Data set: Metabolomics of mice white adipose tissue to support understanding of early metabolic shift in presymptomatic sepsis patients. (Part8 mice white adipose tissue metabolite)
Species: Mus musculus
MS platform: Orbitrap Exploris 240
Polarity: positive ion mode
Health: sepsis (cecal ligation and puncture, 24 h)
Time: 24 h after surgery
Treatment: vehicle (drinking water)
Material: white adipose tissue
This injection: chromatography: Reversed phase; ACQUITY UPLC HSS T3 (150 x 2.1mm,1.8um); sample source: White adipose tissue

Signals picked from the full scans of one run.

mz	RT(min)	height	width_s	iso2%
214.217	9.87	2.8e5	4	-
609.881	9.87	7.1e4	3	-
571.931	9.88	1.9e5	17	-
301.237	9.88	1.5e5	4	-
189.112	9.88	1.2e5	16	-
535.902	9.88	8.3e4	7	-
233.190	9.88	7.7e4	9	-
494.324	9.89	1.3e5	3	-
253.180	9.89	7.5e4	12	-
507.793	9.89	7.3e4	8	-
326.146	9.89	7.3e4	5	-
183.138	9.89	7.2e4	14	-
343.332	9.90	7.1e5	4	-
296.899	9.92	7.7e4	7	-
315.253	9.92	7.3e4	9	-
311.220	9.93	1.5e5	4	-
289.237	9.93	1.5e5	5	-
297.242	9.93	1.3e5	45	-
198.185	9.93	9.5e4	26	-
314.268	9.93	9.3e4	3	-
268.227	9.93	7.3e4	7	-
513.387	9.94	1.1e5	10	-
269.211	9.94	9.8e4	126	-
285.242	9.95	3.2e5	9	-
614.448	9.95	1.4e5	3	-
127.112	9.95	1.4e5	7	-
356.352	9.95	1.2e5	4	-
450.306	9.95	9.7e4	3	-
350.290	9.95	7.8e4	3	-
412.379	9.96	2.8e5	5	-
329.211	9.96	2.2e5	5	-
276.290	9.96	1.8e5	4	-
243.195	9.96	1.6e5	9	-
356.247	9.96	9.3e4	3	-
587.868	9.96	8.7e4	9	-
397.271	9.96	7.1e4	19	-
187.133	9.96	7.0e4	12	-
571.429	9.97	2.7e5	16	-
237.221	9.97	7.8e4	9	-
548.452	9.97	7.5e4	16	-
570.421	9.98	1.5e5	3	-
526.395	9.98	1.4e5	3	-
615.455	9.98	9.3e4	18	-
287.149	9.98	9.1e4	80	-
394.316	9.98	7.8e4	3	-
256.300	9.98	6.8e4	6	-
371.101	9.99	4.2e5	4	-
480.157	9.99	4.1e5	4	30
297.082	9.99	3.4e5	4	-
445.120	9.99	3.4e5	4	-
223.064	9.99	2.6e5	4	-
167.055	9.99	1.7e5	4	-
438.343	9.99	1.3e5	3	-
127.075	9.99	8.5e4	15	-
343.296	9.99	6.9e4	5	-
482.369	10.00	1.4e5	3	-
261.242	10.00	8.9e4	3	-
113.096	10.00	7.7e4	28	-
649.304	10.01	8.8e4	124	-
244.191	10.01	8.5e4	133	-
270.279	10.01	8.3e4	3	-
491.374	10.03	1.0e5	8	-
637.469	10.03	8.1e4	11	-
183.174	10.03	8.1e4	37	-
566.322	10.04	5.2e5	4	-
687.245	10.04	1.6e5	3	-
467.875	10.04	9.6e4	20	-
348.275	10.04	9.0e4	8	-
139.075	10.04	8.2e4	24	-
249.206	10.04	8.2e4	32	-
350.947	10.04	8.1e4	28	-
784.585	10.04	7.8e4	12	-
244.227	10.04	7.7e4	14	-
609.881	10.04	7.6e4	4	-
564.359	10.04	7.5e4	11	-
294.240	10.05	2.7e5	5	-
367.251	10.05	1.9e5	4	-
358.241	10.05	1.6e5	7	-
400.342	10.05	1.5e5	5	-
526.432	10.05	9.4e4	33	-
291.195	10.05	8.9e4	26	-
143.070	10.05	7.6e4	19	-
85.101	10.05	7.4e4	10	-
353.230	10.06	3.1e5	8	-
502.293	10.06	1.4e5	5	-
197.154	10.06	9.6e4	72	-
380.301	10.06	8.6e4	12	-
135.117	10.06	8.3e4	44	-
172.170	10.06	8.0e4	18	-
398.232	10.07	1.1e5	3	-
154.123	10.07	7.5e4	6	-
624.236	10.07	7.1e4	42	-
213.185	10.07	7.1e4	14	-
549.416	10.08	2.2e5	19	-
253.143	10.08	7.8e4	48	-
313.178	10.08	7.1e4	12	-
193.970	10.08	7.1e4	5	-
309.240	10.09	1.3e5	16	-
319.284	10.09	7.9e4	14	-
359.243	10.12	8.9e4	49	-
360.363	10.13	1.8e5	5	-
326.147	10.13	8.2e4	12	-
225.185	10.13	7.7e4	20	-
239.200	10.13	7.6e4	6	-
491.309	10.16	9.4e4	11	-
469.329	10.16	7.2e4	5	-
250.214	10.17	1.7e5	4	-
472.780	10.18	8.0e4	10	-
479.371	10.19	8.2e4	16	-
199.133	10.19	7.6e4	12	-
299.258	10.20	7.4e5	12	-
313.274	10.20	4.9e5	11	-
115.039	10.20	1.5e5	18	-
321.240	10.20	1.2e5	12	-
98.079	10.20	8.2e4	60	-
469.361	10.20	6.8e4	6	-
190.988	10.20	6.8e4	11	-
183.138	10.21	8.2e4	39	-
246.178	10.21	7.8e4	13	-
361.222	10.21	7.4e4	19	-
495.224	10.21	7.2e4	4	-
365.303	10.22	7.3e4	14	-
119.085	10.22	7.1e4	8	-
315.253	10.22	6.9e4	3	-
542.427	10.23	8.0e4	3	-
397.271	10.23	7.0e4	5	-
387.322	10.24	1.3e5	3	-
380.337	10.24	7.3e4	16	-
318.264	10.24	7.2e4	3	-
653.407	10.24	7.0e4	4	-
254.248	10.25	9.2e4	5	-
261.242	10.27	6.3e5	5	-
320.316	10.27	2.3e5	5	-
303.289	10.27	1.9e5	5	-
88.022	10.27	7.7e4	16	-
99.080	10.27	7.6e4	22	-
326.269	10.28	2.7e5	7	-
568.340	10.28	2.1e5	4	-
311.295	10.28	1.7e5	7	-
400.272	10.28	8.9e4	3	-
517.778	10.28	8.0e4	21	-
103.050	10.28	7.6e4	24	-
415.211	10.28	7.4e4	7	-
319.284	10.28	7.1e4	7	-
363.172	10.29	7.9e5	4	-
385.154	10.29	4.0e5	4	-
394.214	10.29	1.4e5	3	-
543.842	10.29	9.3e4	40	-
410.347	10.29	9.1e4	3	-
281.912	10.29	8.5e4	33	-
507.793	10.29	7.7e4	21	-
154.123	10.29	7.5e4	8	-
197.117	10.29	7.1e4	6	-
556.442	10.29	6.9e4	6	-
305.269	10.30	1.6e5	4	-
281.210	10.30	1.1e5	10	-
84.044	10.30	8.6e4	37	-
322.295	10.30	8.4e4	3	-
96.044	10.30	7.9e4	8	-
207.174	10.30	7.2e4	5	-
283.263	10.31	3.6e5	84	-
325.235	10.31	2.5e5	5	-
527.403	10.31	1.8e5	14	-
631.392	10.31	1.0e5	14	-
521.326	10.31	1.0e5	14	-
265.253	10.31	8.5e4	28	-
590.426	10.31	7.7e4	7	-
422.311	10.31	6.8e4	16	-
364.834	10.32	1.1e5	290	-
135.080	10.32	8.0e4	11	-
67.054	10.32	7.8e4	11	-
303.253	10.32	7.6e4	4	-
634.453	10.32	6.9e4	6	-
345.257	10.33	1.2e5	3	-
85.101	10.33	8.6e4	9	-
503.799	10.33	6.9e4	9	-
399.272	10.34	1.3e5	4	-
527.904	10.34	1.2e5	22	-
521.829	10.34	8.7e4	62	-
518.812	10.34	7.1e4	21	-
370.295	10.35	3.8e5	10	-
579.361	10.35	1.0e5	7	-
354.270	10.35	8.2e4	49	-
609.881	10.35	7.6e4	9	-
93.070	10.35	7.5e4	9	-
380.301	10.35	6.9e4	7	-
237.221	10.37	8.4e4	37	-
293.247	10.37	8.0e4	7	-
144.983	10.37	7.5e4	72	-
546.400	10.38	1.1e5	8	-
502.374	10.39	1.1e5	7	-
257.247	10.39	7.6e4	17	-
114.066	10.39	7.3e4	10	-
343.296	10.39	6.9e4	10	-
87.084	10.40	2.3e5	19	-
485.356	10.40	7.5e4	5	-
414.321	10.41	2.2e5	10	-
570.356	10.41	1.9e5	4	-
458.348	10.41	1.4e5	8	-
318.264	10.41	7.5e4	7	-
